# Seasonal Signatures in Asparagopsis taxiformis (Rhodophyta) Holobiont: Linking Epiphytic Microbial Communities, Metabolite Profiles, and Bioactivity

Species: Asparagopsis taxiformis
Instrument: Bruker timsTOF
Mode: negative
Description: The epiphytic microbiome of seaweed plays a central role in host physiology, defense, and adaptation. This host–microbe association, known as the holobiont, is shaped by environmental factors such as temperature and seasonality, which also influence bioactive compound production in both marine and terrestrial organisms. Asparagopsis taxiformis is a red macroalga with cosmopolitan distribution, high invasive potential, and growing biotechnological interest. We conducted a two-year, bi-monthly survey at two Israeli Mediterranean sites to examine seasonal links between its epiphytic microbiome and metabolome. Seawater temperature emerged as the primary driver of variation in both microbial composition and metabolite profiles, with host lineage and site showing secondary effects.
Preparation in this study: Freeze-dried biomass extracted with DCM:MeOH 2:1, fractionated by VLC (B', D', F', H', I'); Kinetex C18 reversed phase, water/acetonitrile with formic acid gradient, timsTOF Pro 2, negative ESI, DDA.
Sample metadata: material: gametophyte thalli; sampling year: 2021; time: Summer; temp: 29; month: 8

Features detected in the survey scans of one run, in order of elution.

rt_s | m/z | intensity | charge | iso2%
361 | 195.139 | 7.7e3 | - | -
362 | 662.554 | 5.5e3 | - | -
362 | 660.557 | 4.2e3 | 1 | -
362 | 610.601 | 4.0e3 | 1 | 100
363 | 707.506 | 9.7e3 | - | -
363 | 171.139 | 9.6e3 | - | -
363 | 709.505 | 4.6e3 | - | -
363 | 701.511 | 3.4e3 | - | -
365 | 265.148 | 7.2e3 | - | -
365 | 361.241 | 7.1e3 | 1 | -
367 | 218.931 | 5.1e4 | 1 | -
367 | 706.504 | 3.7e4 | - | -
367 | 704.506 | 2.9e4 | 1 | -
367 | 708.502 | 2.9e4 | - | -
367 | 702.508 | 1.1e4 | 1 | -
367 | 710.500 | 1.1e4 | 1 | 20
369 | 277.181 | 2.1e5 | 1 | 2
373 | 206.155 | 5.7e3 | - | -
374 | 334.896 | 7.3e3 | - | -
376 | 206.950 | 8.2e3 | - | -
376 | 372.118 | 5.3e3 | - | -
376 | 326.906 | 4.6e3 | - | -
377 | 235.121 | 1.8e4 | 1 | -
377 | 221.155 | 1.3e4 | - | -
377 | 292.191 | 6.5e3 | - | -
377 | 374.115 | 5.6e3 | - | -
379 | 622.499 | 5.6e3 | - | -
379 | 400.868 | 5.5e3 | - | -
379 | 626.495 | 5.2e3 | - | -
380 | 624.497 | 7.0e3 | - | -
381 | 223.028 | 6.1e3 | - | -
383 | 312.914 | 4.8e3 | - | -
384 | 294.904 | 6.9e3 | - | -
385 | 188.939 | 1.5e4 | - | -
386 | 228.932 | 1.0e4 | - | -
388 | 223.133 | 5.0e3 | - | -
390 | 230.811 | 3.4e3 | - | -
391 | 292.764 | 5.2e3 | - | -
392 | 185.154 | 4.1e3 | - | -
394 | 420.658 | 1.3e4 | - | -
